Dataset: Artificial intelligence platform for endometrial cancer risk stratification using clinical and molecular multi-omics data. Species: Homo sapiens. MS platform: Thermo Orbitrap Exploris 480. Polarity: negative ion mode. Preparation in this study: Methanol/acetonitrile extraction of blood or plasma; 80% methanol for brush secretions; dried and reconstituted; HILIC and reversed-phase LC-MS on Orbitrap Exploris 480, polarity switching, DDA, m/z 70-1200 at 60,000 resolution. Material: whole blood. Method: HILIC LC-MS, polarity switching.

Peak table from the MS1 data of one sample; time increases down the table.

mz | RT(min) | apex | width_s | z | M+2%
239.587 | 0.85 | 9.3e5 | 9 | - | -
254.072 | 0.85 | 8.3e5 | 7 | - | -
243.018 | 0.85 | 7.8e5 | 8 | - | -
636.856 | 0.85 | 6.0e5 | 3 | - | -
387.185 | 0.86 | 6.4e6 | 7 | 1 | -
247.072 | 0.86 | 4.4e6 | 7 | 2 | -
100.004 | 0.86 | 4.0e6 | 11 | - | -
493.156 | 0.86 | 1.1e6 | 6 | - | -
143.071 | 0.86 | 1.0e6 | 9 | - | -
126.905 | 0.86 | 9.9e5 | 33 | - | -
196.009 | 0.86 | 9.1e5 | 9 | - | -
239.076 | 0.86 | 5.2e5 | 5 | - | -
182.825 | 0.87 | 3.0e6 | 7 | - | -
395.189 | 0.87 | 1.8e6 | 6 | - | -
913.634 | 0.87 | 9.7e5 | 3 | - | -
102.064 | 0.87 | 8.2e5 | 4 | - | -
180.842 | 0.88 | 4.4e6 | 11 | - | -
311.223 | 0.88 | 3.9e6 | 4 | 1 | -
129.064 | 0.88 | 2.9e6 | 8 | - | -
180.827 | 0.88 | 1.7e6 | 7 | - | -
184.823 | 0.88 | 1.6e6 | 7 | - | -
230.964 | 0.88 | 1.5e6 | 6 | - | -
198.799 | 0.88 | 1.0e6 | 6 | - | -
540.263 | 0.88 | 7.2e5 | 4 | - | -
223.134 | 0.88 | 7.2e5 | 5 | - | -
333.185 | 0.89 | 3.3e6 | 5 | - | -
232.561 | 0.89 | 2.6e6 | 9 | - | -
188.111 | 0.89 | 1.9e6 | 5 | - | -
115.004 | 0.89 | 1.8e6 | 6 | - | -
431.211 | 0.89 | 1.3e6 | 9 | - | -
297.074 | 0.89 | 1.1e6 | 5 | - | -
232.962 | 0.89 | 1.1e6 | 6 | - | -
342.265 | 0.89 | 9.3e5 | 3 | - | -
129.061 | 0.90 | 7.4e6 | 8 | - | -
129.062 | 0.90 | 7.0e6 | 9 | - | -
281.101 | 0.90 | 5.9e6 | 5 | 1 | -
131.060 | 0.90 | 5.3e6 | 8 | - | -
129.050 | 0.90 | 5.2e6 | 8 | - | -
85.066 | 0.90 | 3.8e6 | 9 | - | -
360.196 | 0.90 | 2.7e6 | 5 | - | -
78.922 | 0.90 | 2.1e6 | 9 | - | -
129.066 | 0.90 | 1.4e6 | 6 | - | -
129.067 | 0.90 | 1.3e6 | 4 | - | -
85.029 | 0.90 | 9.3e5 | 6 | - | -
549.289 | 0.90 | 5.5e5 | 3 | - | -
236.078 | 0.92 | 1.0e6 | 6 | - | -
319.228 | 0.92 | 9.9e5 | 6 | - | -
170.127 | 0.92 | 8.2e5 | 5 | - | -
326.187 | 0.92 | 4.9e5 | 5 | - | -
377.200 | 0.93 | 2.3e6 | 9 | - | -
211.059 | 0.93 | 2.2e6 | 9 | - | -
340.996 | 0.93 | 2.2e6 | 5 | - | -
453.231 | 0.93 | 2.2e6 | 5 | - | -
267.085 | 0.93 | 2.0e6 | 7 | - | -
335.075 | 0.93 | 1.8e6 | 8 | - | -
496.274 | 0.93 | 1.5e6 | 5 | - | -
375.184 | 0.93 | 1.4e6 | 11 | - | -
482.294 | 0.93 | 1.3e6 | 5 | - | -
313.119 | 0.93 | 1.2e6 | 7 | - | -
229.011 | 0.93 | 1.2e6 | 29 | - | -
305.179 | 0.93 | 1.1e6 | 4 | - | -
480.278 | 0.93 | 1.0e6 | 5 | - | -
209.118 | 0.93 | 8.8e5 | 9 | - | -
442.190 | 0.93 | 7.8e5 | 3 | - | -
323.259 | 0.93 | 6.7e5 | 4 | - | -
483.369 | 0.93 | 6.6e5 | 3 | - | -
194.997 | 0.93 | 6.2e5 | 7 | - | -
150.023 | 0.94 | 7.9e6 | 14 | - | -
401.200 | 0.94 | 4.8e6 | 8 | 1 | -
221.131 | 0.94 | 4.6e6 | 5 | - | -
178.054 | 0.94 | 4.6e6 | 7 | - | -
455.247 | 0.94 | 4.5e6 | 11 | - | -
583.256 | 0.94 | 4.4e6 | 7 | 1 | -
552.273 | 0.94 | 2.6e6 | 4 | 1 | -
233.067 | 0.94 | 2.1e6 | 11 | - | -
342.993 | 0.94 | 1.6e6 | 4 | - | -
331.060 | 0.94 | 1.6e6 | 4 | - | -
177.034 | 0.94 | 1.5e6 | 9 | - | -
562.492 | 0.94 | 1.3e6 | 8 | - | -
381.138 | 0.94 | 1.1e6 | 10 | - | -
457.332 | 0.94 | 8.5e5 | 9 | - | -
569.478 | 0.94 | 7.7e5 | 11 | - | -
212.078 | 0.94 | 7.4e5 | 5 | - | -
183.103 | 0.95 | 3.7e6 | 9 | - | -
280.116 | 0.95 | 3.2e6 | 7 | - | -
315.254 | 0.95 | 2.7e6 | 3 | - | -
148.956 | 0.95 | 2.3e6 | 5 | - | -
309.171 | 0.95 | 2.1e6 | 5 | - | -
267.196 | 0.95 | 1.7e6 | 5 | - | -
153.019 | 0.95 | 1.5e6 | 9 | - | -
247.083 | 0.95 | 1.2e6 | 18 | - | -
236.105 | 0.95 | 9.2e5 | 4 | - | -
946.512 | 0.95 | 6.5e5 | 3 | - | -
143.108 | 0.96 | 4.7e6 | 7 | - | -
167.108 | 0.96 | 3.6e6 | 7 | - | -
528.273 | 0.96 | 3.2e6 | 4 | 1 | -
239.165 | 0.96 | 3.0e6 | 7 | - | -
581.455 | 0.96 | 1.5e6 | 10 | 1 | -
315.127 | 0.96 | 1.4e6 | 11 | - | -
151.007 | 0.96 | 1.0e6 | 10 | - | -
181.014 | 0.96 | 8.5e5 | 17 | - | -
463.378 | 0.96 | 8.5e5 | 6 | - | -
396.967 | 0.96 | 7.2e5 | 3 | - | -
280.612 | 0.96 | 6.9e5 | 7 | - | -
453.300 | 0.96 | 6.7e5 | 5 | - | -
192.946 | 0.97 | 4.6e6 | 7 | - | -
579.439 | 0.97 | 4.2e6 | 8 | 1 | -
147.066 | 0.97 | 3.8e6 | 15 | - | -
216.045 | 0.97 | 3.4e6 | 10 | - | -
179.997 | 0.97 | 3.3e6 | 20 | - | -
561.488 | 0.97 | 3.0e6 | 10 | - | -
505.426 | 0.97 | 2.7e6 | 9 | 1 | -
71.050 | 0.97 | 1.9e6 | 9 | - | -
561.414 | 0.97 | 1.8e6 | 6 | - | -
395.153 | 0.97 | 1.3e6 | 12 | - | -
456.250 | 0.97 | 1.2e6 | 11 | - | -
270.955 | 0.97 | 9.5e5 | 7 | - | -
595.411 | 0.97 | 9.4e5 | 7 | - | -
394.970 | 0.97 | 8.2e5 | 7 | - | -
124.007 | 0.97 | 7.3e5 | 25 | - | -
462.367 | 0.97 | 7.0e5 | 4 | - | -
531.442 | 0.98 | 4.1e6 | 11 | 1 | -
241.181 | 0.98 | 2.9e6 | 8 | - | -
282.067 | 0.98 | 2.7e6 | 11 | - | -
445.190 | 0.98 | 2.1e6 | 13 | - | -
202.051 | 0.98 | 2.0e6 | 9 | - | -
506.289 | 0.98 | 1.9e6 | 4 | 1 | -
533.457 | 0.98 | 1.8e6 | 9 | 1 | -
243.196 | 0.98 | 1.6e6 | 7 | - | -
508.304 | 0.98 | 1.4e6 | 4 | - | -
523.377 | 0.98 | 1.4e6 | 11 | - | -
293.034 | 0.98 | 1.4e6 | 12 | - | -
166.095 | 0.98 | 1.4e6 | 9 | - | -
395.317 | 0.98 | 1.2e6 | 10 | - | -
252.197 | 0.98 | 1.2e6 | 7 | - | -
190.087 | 0.98 | 1.2e6 | 12 | - | -
439.147 | 0.98 | 1.2e6 | 10 | - | -
243.044 | 0.98 | 1.1e6 | 11 | - | -
389.049 | 0.98 | 1.1e6 | 12 | - | -
479.410 | 0.98 | 1.1e6 | 9 | - | -
566.451 | 0.98 | 1.1e6 | 6 | - | -
599.465 | 0.98 | 9.6e5 | 29 | - | -
221.083 | 0.98 | 8.4e5 | 5 | - | -
139.040 | 0.98 | 8.3e5 | 8 | - | -
479.374 | 0.98 | 7.5e5 | 8 | - | -
524.440 | 0.98 | 7.2e5 | 4 | - | -
477.359 | 0.98 | 7.0e5 | 15 | - | -
872.600 | 0.98 | 7.0e5 | 9 | - | -
445.312 | 0.98 | 6.2e5 | 4 | - | -
544.407 | 0.98 | 6.1e5 | 6 | - | -
99.009 | 0.99 | 6.0e6 | 17 | - | -
605.406 | 0.99 | 4.2e6 | 5 | 1 | -
553.426 | 0.99 | 1.5e6 | 10 | - | -
121.102 | 0.99 | 1.3e6 | 11 | - | -
347.259 | 0.99 | 1.0e6 | 9 | - | -
190.029 | 0.99 | 9.7e5 | 11 | - | -
577.424 | 0.99 | 8.9e5 | 10 | - | -
234.077 | 0.99 | 7.7e5 | 9 | - | -
173.046 | 0.99 | 7.6e5 | 15 | - | -
615.460 | 1.00 | 3.9e6 | 8 | 1 | -
403.358 | 1.00 | 1.5e6 | 21 | - | -
631.434 | 1.00 | 1.2e6 | 9 | - | -
451.216 | 1.00 | 5.3e5 | 7 | - | -
207.008 | 1.01 | 4.6e6 | 20 | - | -
591.390 | 1.01 | 3.4e6 | 5 | 1 | -
536.404 | 1.01 | 2.1e6 | 5 | - | -
510.253 | 1.01 | 2.0e6 | 28 | 1 | -
597.451 | 1.01 | 2.0e6 | 42 | - | -
411.348 | 1.01 | 1.6e6 | 13 | - | -
176.013 | 1.01 | 1.4e6 | 15 | - | -
287.612 | 1.01 | 1.0e6 | 20 | - | -
400.188 | 1.01 | 1.0e6 | 22 | - | -
347.186 | 1.01 | 7.9e5 | 4 | - | -
237.150 | 1.01 | 7.2e5 | 11 | - | -
128.072 | 1.01 | 6.2e5 | 3 | - | -
373.275 | 1.01 | 6.1e5 | 7 | - | -
321.059 | 1.01 | 5.9e5 | 5 | - | -
517.427 | 1.01 | 5.3e5 | 12 | - | -
513.416 | 1.01 | 4.6e5 | 3 | - | -
429.301 | 1.03 | 6.0e6 | 10 | 1 | -
504.273 | 1.03 | 3.9e6 | 6 | 1 | -
300.091 | 1.03 | 2.5e6 | 7 | - | -
129.092 | 1.03 | 2.0e6 | 9 | - | -
428.219 | 1.03 | 1.7e6 | 22 | - | -
385.238 | 1.03 | 1.2e6 | 5 | - | -
377.270 | 1.03 | 6.9e5 | 8 | - | -
557.383 | 1.03 | 6.1e5 | 5 | - | -
183.026 | 1.03 | 4.7e5 | 3 | - | -
112.999 | 1.04 | 6.6e6 | 10 | - | -
213.150 | 1.04 | 3.8e6 | 14 | - | -
281.240 | 1.04 | 2.9e6 | 3 | - | -
263.129 | 1.04 | 1.9e6 | 5 | - | -
158.061 | 1.04 | 1.9e6 | 30 | - | -
255.124 | 1.04 | 1.4e6 | 7 | - | -
480.273 | 1.04 | 1.1e6 | 9 | - | -
518.289 | 1.04 | 6.8e5 | 3 | - | -
446.193 | 1.04 | 6.7e5 | 9 | - | -
770.569 | 1.04 | 6.5e5 | 7 | - | -
279.225 | 1.05 | 1.0e6 | 3 | - | -
139.007 | 1.05 | 8.9e5 | 11 | - | -
